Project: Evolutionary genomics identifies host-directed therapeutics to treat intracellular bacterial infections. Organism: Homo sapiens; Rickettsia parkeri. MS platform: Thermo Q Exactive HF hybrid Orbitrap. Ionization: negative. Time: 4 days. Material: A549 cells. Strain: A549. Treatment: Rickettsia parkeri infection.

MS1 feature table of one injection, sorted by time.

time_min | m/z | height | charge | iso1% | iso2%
3.31 | 427.2340 | 4.1e5 | - | - | -
3.31 | 297.2797 | 2.3e5 | - | - | -
3.31 | 469.2658 | 2.2e5 | - | - | -
3.31 | 662.4417 | 2.0e5 | - | - | -
3.31 | 417.2052 | 1.8e5 | - | - | -
3.31 | 470.3125 | 1.8e5 | - | - | -
3.31 | 467.3377 | 1.4e6 | 1 | 29 | -
3.31 | 443.2934 | 6.0e5 | 1 | 29 | 23
3.31 | 345.2799 | 4.2e5 | 1 | 30 | -
3.31 | 453.3953 | 2.3e5 | - | - | -
3.32 | 355.3218 | 4.1e5 | 1 | 30 | -
3.32 | 422.3642 | 1.9e5 | - | - | -
3.33 | 383.2957 | 1.7e6 | 1 | 28 | -
3.33 | 901.5475 | 5.2e5 | 1 | 61 | 22
3.33 | 899.5045 | 3.5e5 | 1 | 45 | -
3.33 | 449.2494 | 1.9e5 | - | - | -
3.33 | 498.3626 | 2.2e5 | 1 | 52 | -
3.33 | 365.3061 | 1.8e5 | - | - | -
3.34 | 399.3113 | 2.3e5 | - | - | -
3.34 | 746.2461 | 2.3e5 | - | - | -
3.35 | 734.2906 | 2.6e5 | - | - | -
3.35 | 369.3009 | 2.5e5 | - | - | -
3.36 | 381.3374 | 4.0e5 | 1 | 35 | -
3.36 | 763.4565 | 3.0e5 | 1 | 46 | -
3.37 | 770.4980 | 1.8e5 | 1 | 62 | -
3.38 | 534.3567 | 1.3e6 | 1 | 25 | -
3.38 | 984.1523 | 4.9e5 | 1 | 38 | -
3.38 | 415.2833 | 4.8e5 | 1 | 42 | -
3.38 | 429.2675 | 1.9e5 | - | - | -
3.39 | 665.5577 | 3.1e5 | 1 | 66 | 46
3.39 | 445.2602 | 2.6e5 | - | - | -
3.39 | 509.3304 | 2.3e5 | - | - | -
3.39 | 786.4943 | 2.1e5 | 1 | 45 | -
3.39 | 401.2674 | 2.0e5 | - | - | -
3.40 | 429.3371 | 6.5e5 | 1 | 27 | -
3.41 | 590.2396 | 3.4e5 | 1 | 49 | -
3.41 | 594.4147 | 5.9e5 | 1 | 35 | -
3.41 | 562.3518 | 4.3e5 | 1 | 24 | -
3.41 | 580.3988 | 3.7e5 | 1 | 40 | -
3.41 | 479.3741 | 3.2e5 | 1 | 31 | -
3.42 | 423.3845 | 4.8e5 | 1 | 35 | -
3.42 | 935.5509 | 2.0e5 | 1 | 48 | -
3.44 | 321.2798 | 1.1e6 | 1 | 24 | -
3.44 | 778.5609 | 3.8e5 | 1 | 47 | 18
3.44 | 460.3466 | 3.4e5 | 1 | 30 | -
3.44 | 764.5463 | 3.0e5 | 1 | 46 | -
3.44 | 951.5461 | 2.6e5 | 1 | 59 | -
3.45 | 560.3722 | 5.3e5 | 1 | 43 | -
3.45 | 701.2537 | 1.8e5 | - | - | -
3.46 | 768.4829 | 3.7e5 | 1 | 35 | -
3.46 | 806.5566 | 3.1e5 | 1 | 62 | -
3.46 | 792.5405 | 2.2e5 | 1 | 40 | -
3.46 | 559.3475 | 2.1e5 | - | - | -
3.46 | 596.4304 | 4.6e5 | - | - | -
3.46 | 680.2676 | 3.7e5 | - | - | -
3.46 | 582.4156 | 2.8e5 | - | - | -
3.46 | 651.5216 | 2.5e5 | - | - | -
3.46 | 743.2640 | 2.4e5 | - | - | -
3.46 | 429.3218 | 2.0e5 | - | - | -
3.47 | 443.3381 | 4.7e5 | - | - | -
3.47 | 365.3056 | 3.3e5 | - | - | -
3.48 | 403.3063 | 9.4e5 | 1 | 27 | 26
3.48 | 899.5305 | 4.3e5 | 1 | 58 | -
3.48 | 528.3909 | 7.5e5 | - | - | -
3.48 | 393.2767 | 7.2e5 | - | - | -
3.48 | 701.6102 | 6.1e5 | - | - | -
3.48 | 507.3765 | 3.7e5 | - | - | -
3.48 | 353.2001 | 3.4e5 | - | - | -
3.48 | 525.4158 | 3.3e5 | - | - | -
3.48 | 490.3571 | 2.9e5 | - | - | -
3.49 | 490.3210 | 1.4e6 | 1 | 41 | -
3.49 | 574.3494 | 1.3e6 | - | - | -
3.49 | 675.3906 | 8.9e5 | 1 | 58 | 37
3.49 | 641.5732 | 7.8e5 | - | - | -
3.49 | 301.7939 | 6.8e5 | - | - | -
3.49 | 481.3311 | 6.2e5 | - | - | -
3.49 | 717.2483 | 5.1e5 | - | - | -
3.49 | 297.2434 | 4.6e5 | - | - | -
3.49 | 352.2129 | 4.6e5 | - | - | -
3.49 | 313.0784 | 4.5e5 | - | - | -
3.49 | 560.3334 | 4.4e5 | - | - | -
3.49 | 304.2363 | 3.7e5 | - | - | -
3.49 | 501.3720 | 3.6e5 | - | - | -
3.49 | 298.1297 | 3.5e5 | - | - | -
3.49 | 338.1976 | 3.2e5 | - | - | -
3.49 | 577.3244 | 2.9e5 | - | - | -
3.49 | 672.4166 | 2.8e5 | - | - | -
3.49 | 467.3045 | 2.3e5 | - | - | -
3.49 | 589.3346 | 2.1e5 | - | - | -
3.50 | 729.6260 | 1.6e6 | 1 | 51 | 17
3.50 | 265.1479 | 1.5e6 | - | - | -
3.50 | 351.2515 | 1.5e6 | 1 | 36 | -
3.50 | 589.5180 | 1.4e6 | 1 | 41 | -
3.50 | 379.2521 | 1.3e6 | - | - | -
3.50 | 671.5214 | 1.2e6 | 1 | 44 | -
3.50 | 325.1841 | 1.1e6 | - | - | -
3.50 | 633.3436 | 9.9e5 | 1 | 48 | -
3.50 | 311.1685 | 9.5e5 | - | - | -
3.50 | 687.5788 | 9.5e5 | 1 | 63 | -
3.50 | 776.5094 | 9.1e5 | - | - | -
3.50 | 329.2697 | 8.9e5 | 1 | 26 | -
3.50 | 339.1998 | 7.9e5 | - | - | -
3.50 | 383.1895 | 6.8e5 | - | - | -
3.50 | 310.2023 | 6.2e5 | - | - | -
3.50 | 512.2441 | 6.1e5 | - | - | -
3.50 | 358.1511 | 6.0e5 | - | - | -
3.50 | 582.4015 | 5.0e5 | - | - | -
3.50 | 665.5047 | 4.6e5 | - | - | -
3.50 | 309.1729 | 4.6e5 | - | - | -
3.50 | 284.6048 | 4.3e5 | - | - | -
3.50 | 292.1917 | 4.0e5 | - | - | -
3.50 | 625.5055 | 3.7e5 | - | - | -
3.50 | 281.9329 | 3.7e5 | - | - | -
3.50 | 465.3257 | 2.7e5 | - | - | -
3.50 | 534.2836 | 2.6e5 | - | - | -
3.50 | 242.1759 | 2.1e5 | - | - | -
3.50 | 656.3525 | 2.1e5 | - | - | -
3.50 | 433.2544 | 9.5e5 | 1 | 23 | -
3.50 | 433.3352 | 7.9e5 | 1 | 33 | -
3.50 | 236.1049 | 7.6e5 | - | - | -
3.50 | 586.3274 | 6.5e5 | - | - | -
3.50 | 529.2735 | 6.4e5 | - | - | -
3.50 | 561.3036 | 5.5e5 | - | - | -
3.50 | 441.2532 | 4.8e5 | - | - | -
3.50 | 839.4882 | 4.6e5 | - | - | -
3.50 | 826.5249 | 4.6e5 | - | - | -
3.50 | 445.3545 | 4.0e5 | - | - | -
3.50 | 344.1354 | 3.9e5 | - | - | -
3.50 | 515.2579 | 3.8e5 | - | - | -
3.50 | 835.5175 | 3.8e5 | - | - | -
3.50 | 457.2293 | 3.5e5 | - | - | -
3.50 | 425.2761 | 3.2e5 | - | - | -
3.50 | 606.3238 | 3.1e5 | - | - | -
3.51 | 441.3372 | 1.2e6 | - | - | -
3.51 | 221.1542 | 4.6e5 | - | - | -
3.51 | 439.2835 | 3.1e5 | - | - | -
3.51 | 369.3372 | 2.9e5 | - | - | -
3.52 | 903.5616 | 1.2e6 | 1 | 51 | -
3.52 | 379.3215 | 3.2e5 | - | - | -
3.53 | 518.3618 | 4.2e5 | - | - | -
3.53 | 490.3577 | 3.0e5 | - | - | -
3.53 | 476.3416 | 2.8e5 | - | - | -
3.53 | 445.2602 | 2.1e5 | - | - | -
3.54 | 472.2402 | 3.6e5 | - | - | -
3.56 | 540.3180 | 3.6e5 | - | - | -
3.56 | 802.5250 | 3.4e5 | 1 | 53 | -
3.56 | 661.4398 | 2.3e5 | 1 | 55 | -
3.57 | 789.4727 | 1.5e6 | 1 | 45 | 15
3.57 | 641.5554 | 5.2e5 | 1 | 39 | -
3.57 | 762.5084 | 2.2e5 | - | - | -
3.57 | 494.3312 | 2.0e5 | 1 | 45 | -
3.58 | 405.2678 | 3.6e5 | 1 | 28 | -
3.58 | 790.5619 | 2.5e5 | - | - | -
3.58 | 803.4746 | 2.5e5 | 1 | 53 | -
3.58 | 473.2850 | 2.4e5 | - | - | -
3.58 | 791.5659 | 2.0e5 | - | - | -
3.58 | 840.5779 | 1.8e5 | - | - | -
3.59 | 715.4561 | 4.8e5 | 1 | 40 | -
3.59 | 469.3533 | 3.0e5 | - | - | -
3.59 | 347.2955 | 2.4e5 | - | - | -
3.61 | 903.5608 | 7.8e5 | 1 | 41 | -
3.61 | 842.5927 | 2.1e5 | 1 | 61 | -
3.61 | 901.5468 | 8.7e5 | 1 | 56 | -
3.61 | 792.5771 | 7.5e5 | 1 | 63 | 16
3.61 | 847.4757 | 1.8e5 | - | - | -
3.62 | 778.5612 | 4.8e5 | 1 | 48 | -
3.62 | 1326.7543 | 3.5e5 | 1 | 72 | -
3.63 | 815.4885 | 1.4e6 | 1 | 44 | 19
3.63 | 420.3231 | 1.9e5 | - | - | -
3.64 | 463.2655 | 6.5e5 | 2 | 46 | -
3.64 | 250.1447 | 2.1e5 | - | - | -
3.64 | 923.4630 | 2.1e5 | - | - | -
3.64 | 691.4564 | 1.0e6 | 1 | 41 | 13
3.64 | 927.5377 | 9.7e5 | 1 | 56 | -
3.64 | 681.5673 | 1.8e5 | - | - | -
3.65 | 608.3940 | 8.2e5 | 1 | 34 | -
3.65 | 757.2803 | 5.3e5 | 1 | 26 | -
3.65 | 933.4916 | 5.3e5 | 1 | 61 | -
3.65 | 950.4772 | 5.1e5 | 1 | 48 | -
3.65 | 1012.1829 | 5.0e5 | - | - | -
3.65 | 694.2840 | 4.7e5 | - | - | -
3.65 | 1029.5088 | 4.2e5 | 1 | 59 | 29
3.65 | 507.3749 | 3.3e5 | - | - | -
3.65 | 1015.4949 | 2.5e5 | - | - | -
3.65 | 630.3710 | 2.4e5 | - | - | -
3.65 | 963.4792 | 2.4e5 | - | - | -
3.66 | 774.2773 | 8.3e5 | 1 | 34 | -
3.66 | 738.5094 | 7.4e5 | 1 | 45 | -
3.66 | 1123.6761 | 6.4e5 | 1 | 59 | -
3.66 | 404.3094 | 2.2e5 | - | - | -
3.66 | 634.4095 | 2.2e5 | - | - | -
3.66 | 326.1877 | 1.8e5 | - | - | -
3.67 | 500.3781 | 1.5e6 | 1 | 37 | -
3.67 | 688.4933 | 2.1e5 | - | - | -
3.67 | 277.2172 | 1.8e5 | - | - | -
3.67 | 389.3061 | 3.2e5 | - | - | -
3.68 | 571.4335 | 3.8e5 | - | - | -
3.68 | 672.4160 | 2.5e5 | - | - | -
3.69 | 873.4909 | 8.0e5 | 1 | 58 | -
3.69 | 876.4655 | 2.7e5 | - | - | -
3.70 | 297.2797 | 5.5e5 | 1 | 21 | -
3.70 | 1352.7693 | 4.1e5 | - | - | -
3.70 | 664.4570 | 3.1e5 | - | - | -
3.70 | 741.4724 | 9.1e5 | 1 | 48 | -
3.70 | 552.1841 | 7.9e5 | 1 | 32 | -
3.70 | 917.5406 | 2.1e5 | - | - | -
3.72 | 955.4949 | 2.8e5 | 1 | 44 | -
3.72 | 689.2163 | 2.2e5 | - | - | -
3.72 | 802.3090 | 1.9e5 | - | - | -
3.72 | 903.5616 | 1.3e6 | 1 | 50 | 18
3.72 | 859.4754 | 2.5e5 | 1 | 58 | -
3.73 | 673.2224 | 2.2e5 | - | - | -
3.73 | 472.2402 | 2.0e5 | - | - | -
3.74 | 1149.6905 | 5.9e5 | 1 | 88 | 26
3.75 | 423.3271 | 4.7e5 | 1 | 28 | -
3.75 | 676.4570 | 2.2e5 | - | - | -
3.75 | 690.4728 | 3.1e5 | - | - | -
3.75 | 799.4761 | 3.0e5 | - | - | -
3.75 | 638.4408 | 2.0e5 | - | - | -
3.75 | 424.3797 | 1.8e5 | - | - | -
3.75 | 624.4256 | 1.7e5 | - | - | -
3.76 | 506.3610 | 5.7e5 | - | - | -
3.77 | 373.3114 | 2.1e5 | - | - | -
3.77 | 792.5778 | 2.0e5 | 1 | 62 | -
3.78 | 806.5933 | 2.8e5 | 1 | 52 | -
3.78 | 384.3564 | 6.6e5 | 1 | 19 | -
3.78 | 446.3489 | 2.2e5 | 1 | 36 | -
3.78 | 411.3266 | 1.9e5 | - | - | -
3.79 | 792.5397 | 3.7e5 | - | - | -
3.79 | 902.4803 | 3.4e5 | - | - | -
3.79 | 981.5098 | 2.9e5 | 1 | 39 | -
3.79 | 923.5080 | 2.9e5 | - | - | -
3.79 | 401.3270 | 2.5e5 | - | - | -
3.80 | 297.2797 | 1.2e6 | 1 | 24 | -
3.80 | 664.4570 | 9.3e5 | 1 | 40 | -
3.80 | 650.4411 | 7.0e5 | 1 | 33 | -
3.80 | 885.4912 | 3.3e5 | 1 | 47 | -
3.80 | 899.5064 | 1.3e6 | 1 | 47 | -
3.80 | 729.2849 | 5.1e5 | 1 | 32 | -
3.80 | 1026.1994 | 4.3e5 | 1 | 26 | -
3.80 | 826.5242 | 3.1e5 | 1 | 54 | -
3.80 | 726.3096 | 2.5e5 | - | - | -
3.80 | 712.2941 | 1.9e5 | - | - | -
3.81 | 830.4931 | 2.7e5 | - | - | -
3.81 | 449.2492 | 2.1e5 | - | - | -
3.81 | 402.2951 | 1.9e5 | - | - | -
3.82 | 536.3724 | 1.5e6 | 1 | 35 | -
3.82 | 779.4719 | 9.4e5 | 1 | 53 | -
3.82 | 325.3111 | 2.8e5 | - | - | -
3.83 | 618.2714 | 4.8e5 | 1 | 28 | -
3.83 | 921.4896 | 2.4e5 | 1 | 39 | -
3.83 | 1340.7680 | 1.8e5 | 1 | 72 | -
3.84 | 829.4903 | 6.5e5 | - | - | -
3.84 | 691.5048 | 4.2e5 | 1 | 54 | -
3.84 | 409.3686 | 2.6e5 | - | - | -
3.84 | 879.5053 | 2.1e5 | 1 | 62 | -
3.84 | 764.5240 | 2.0e5 | 1 | 62 | -
3.84 | 818.5510 | 2.0e5 | - | - | -
3.85 | 705.5202 | 7.2e5 | 1 | 40 | -
3.85 | 771.2956 | 5.9e5 | 1 | 24 | -
3.85 | 690.4723 | 5.7e5 | 1 | 45 | -
3.85 | 708.2998 | 4.5e5 | 1 | 44 | -
3.85 | 745.2799 | 3.9e5 | 1 | 33 | -
3.85 | 780.5193 | 1.9e5 | - | - | -
3.86 | 593.4067 | 1.5e6 | 1 | 45 | 10
3.86 | 583.3776 | 1.2e6 | 1 | 37 | 31
3.86 | 610.3968 | 1.1e6 | 1 | 43 | -
3.86 | 590.4070 | 6.1e5 | 1 | 45 | -
3.86 | 676.4567 | 3.6e5 | 1 | 53 | -
3.86 | 887.4922 | 3.5e5 | 1 | 57 | -
3.86 | 495.4422 | 2.6e5 | 1 | 37 | -
3.87 | 323.2954 | 4.2e5 | 1 | 27 | -
3.87 | 825.4912 | 2.6e5 | - | - | -
3.87 | 717.2487 | 2.3e5 | - | - | -
3.88 | 488.3781 | 5.7e5 | 1 | 31 | -
3.88 | 802.3088 | 3.5e5 | - | - | -
3.88 | 1137.6905 | 2.9e5 | 1 | 83 | -
3.88 | 949.5224 | 7.8e5 | 1 | 55 | 16
3.88 | 397.3321 | 4.5e5 | 1 | 30 | -
3.88 | 935.5068 | 2.3e5 | - | - | -
3.88 | 952.4959 | 2.1e5 | - | - | -
3.88 | 1031.5263 | 2.1e5 | 1 | 51 | -
3.88 | 313.0785 | 1.9e5 | - | - | -
3.88 | 587.3294 | 1.9e5 | - | - | -
3.88 | 780.5403 | 1.9e5 | - | - | -
3.88 | 223.0278 | 1.8e5 | - | - | -
3.89 | 704.4522 | 9.6e5 | 1 | 41 | -
3.89 | 518.3524 | 7.8e5 | 1 | 45 | -
3.89 | 301.7945 | 4.5e5 | - | - | -
3.90 | 1169.7162 | 2.3e5 | 1 | 65 | -
3.90 | 893.5355 | 1.9e5 | - | - | -
3.91 | 562.2247 | 3.4e5 | 1 | 31 | -
3.92 | 691.4562 | 7.0e5 | 1 | 47 | -
3.92 | 925.5230 | 5.0e5 | 1 | 56 | -
3.92 | 594.4510 | 2.0e5 | - | - | -
3.93 | 804.5782 | 2.4e5 | 1 | 48 | -
3.94 | 818.5936 | 5.7e5 | 1 | 37 | -
3.94 | 625.4153 | 5.4e5 | 1 | 41 | -
3.94 | 588.4043 | 4.1e5 | 1 | 36 | -
3.94 | 901.5481 | 3.1e5 | - | - | -
3.94 | 673.4818 | 1.9e5 | - | - | -
3.94 | 731.5359 | 1.7e6 | 1 | 44 | 12
3.94 | 717.5200 | 1.2e6 | 1 | 46 | 13
3.95 | 726.2660 | 1.0e6 | 1 | 31 | -
3.95 | 641.4103 | 9.0e5 | 1 | 38 | -
3.95 | 425.3638 | 2.7e5 | 1 | 25 | -
3.95 | 851.5062 | 2.5e5 | - | - | -
3.95 | 646.3119 | 2.4e5 | - | - | -
3.95 | 622.4462 | 1.8e5 | - | - | -
3.96 | 730.4679 | 1.4e6 | - | - | -
3.96 | 465.4313 | 5.4e5 | 1 | 31 | -
3.96 | 731.4857 | 4.4e5 | 1 | 56 | -
3.96 | 708.4832 | 3.8e5 | 1 | 56 | -
3.96 | 559.3471 | 3.1e5 | - | - | -
3.96 | 740.5238 | 3.0e5 | 1 | 41 | -
3.96 | 738.5098 | 2.3e5 | - | - | -
3.97 | 806.5566 | 4.3e5 | 1 | 44 | -
3.97 | 693.4721 | 9.9e5 | 1 | 55 | -
3.97 | 349.3110 | 3.9e5 | - | - | -
3.97 | 792.5411 | 3.3e5 | - | - | -
3.97 | 568.3492 | 3.2e5 | 1 | 40 | -
3.97 | 504.3729 | 2.1e5 | - | - | -
3.98 | 820.6091 | 7.1e5 | 1 | 62 | 23
3.98 | 806.5926 | 4.0e5 | 1 | 49 | -
3.98 | 1040.2153 | 3.3e5 | 1 | 47 | -
3.99 | 833.5105 | 6.2e5 | 1 | 24 | -
3.99 | 913.5093 | 2.0e5 | - | - | -
3.99 | 834.5882 | 5.7e5 | 1 | 44 | -
3.99 | 1167.7015 | 3.0e5 | 1 | 50 | -
3.99 | 957.5096 | 1.8e5 | - | - | -
4.00 | 875.5068 | 6.3e5 | 1 | 55 | -
4.00 | 1516.8381 | 2.9e5 | 1 | 71 | -
4.00 | 820.5708 | 2.7e5 | - | - | -
4.00 | 861.4919 | 2.5e5 | - | - | -
4.00 | 878.4813 | 2.2e5 | - | - | -
4.00 | 339.3265 | 2.1e5 | - | - | -
4.01 | 624.4617 | 7.3e5 | 1 | 35 | -
4.01 | 919.5571 | 2.7e5 | - | - | -
4.01 | 471.3690 | 2.6e5 | 1 | 45 | -
4.01 | 787.9275 | 1.9e5 | 2 | 98 | -
4.01 | 800.5099 | 1.9e5 | - | - | -
4.02 | 610.4460 | 4.6e5 | 1 | 39 | -
4.02 | 492.3822 | 2.9e5 | - | - | -
4.03 | 781.5038 | 5.5e5 | 1 | 50 | -
4.03 | 767.4873 | 4.0e5 | - | - | -
4.03 | 903.5644 | 3.8e5 | 1 | 84 | -
4.03 | 582.3650 | 2.3e5 | - | - | -
4.03 | 757.5044 | 7.5e5 | 1 | 53 | -
4.03 | 731.4694 | 5.3e5 | - | - | -
4.03 | 780.4823 | 3.6e5 | - | - | -
4.03 | 397.3682 | 3.5e5 | - | - | -
4.03 | 905.5198 | 2.6e5 | - | - | -
4.03 | 438.3952 | 2.1e5 | - | - | -
4.03 | 488.3781 | 1.7e5 | - | - | -
4.04 | 802.3092 | 6.7e5 | 1 | 41 | -
4.04 | 716.5236 | 4.3e5 | - | - | -
4.04 | 1355.2855 | 3.2e5 | - | - | -
4.04 | 714.5087 | 2.1e5 | - | - | -
4.05 | 520.3770 | 1.5e6 | 1 | 40 | -
4.05 | 726.2654 | 8.4e5 | - | - | -
4.05 | 1436.7884 | 3.0e5 | 1 | 94 | -
4.05 | 818.5548 | 2.0e5 | - | - | -
4.05 | 375.2749 | 1.8e5 | - | - | -
4.05 | 312.1719 | 1.8e5 | - | - | -
4.05 | 901.5206 | 1.6e6 | 1 | 51 | -
4.05 | 735.5020 | 5.1e5 | - | - | -
4.06 | 1540.0095 | 8.3e5 | 1 | 73 | 37
4.06 | 301.7872 | 7.8e5 | - | - | -
4.06 | 919.4438 | 6.3e5 | 1 | 50 | -
4.06 | 819.9461 | 3.7e5 | 1 | 65 | -
4.06 | 1590.0246 | 3.4e5 | 1 | 84 | -
4.06 | 983.5260 | 2.8e5 | - | - | -
4.06 | 819.1141 | 2.8e5 | 3 | 196 | -
4.06 | 256.0828 | 1.8e5 | - | - | -
4.06 | 316.1038 | 1.8e5 | - | - | -
4.07 | 419.3196 | 5.8e5 | - | - | -
4.07 | 887.5066 | 5.3e5 | 1 | 59 | -
4.07 | 832.5708 | 2.7e5 | - | - | -
4.07 | 959.5349 | 2.5e5 | - | - | -
4.07 | 295.2275 | 2.1e5 | - | - | -
4.07 | 733.5223 | 2.1e5 | - | - | -
4.07 | 497.3844 | 2.1e5 | - | - | -
4.08 | 722.3148 | 4.9e5 | - | - | -
4.08 | 904.4956 | 2.7e5 | - | - | -
4.08 | 820.5952 | 2.4e5 | - | - | -
4.08 | 703.5530 | 1.8e5 | - | - | -
4.09 | 1233.7082 | 8.1e5 | 1 | 46 | 31
4.09 | 1566.0252 | 7.5e5 | 1 | 107 | 60
4.09 | 269.2121 | 3.2e5 | - | - | -
4.09 | 830.3399 | 2.6e5 | - | - | -
4.10 | 301.7891 | 7.6e5 | - | - | -
4.10 | 353.1999 | 2.6e5 | - | - | -
4.10 | 673.4177 | 2.0e5 | - | - | -
4.10 | 242.1757 | 1.9e5 | - | - | -
4.11 | 1152.2076 | 5.1e5 | - | - | -
4.11 | 283.2563 | 2.4e5 | - | - | -
4.11 | 749.5150 | 2.3e5 | - | - | -
4.11 | 1143.6457 | 4.8e5 | 1 | 56 | -
4.11 | 550.3876 | 2.3e5 | - | - | -
4.12 | 734.4987 | 1.2e6 | - | - | -
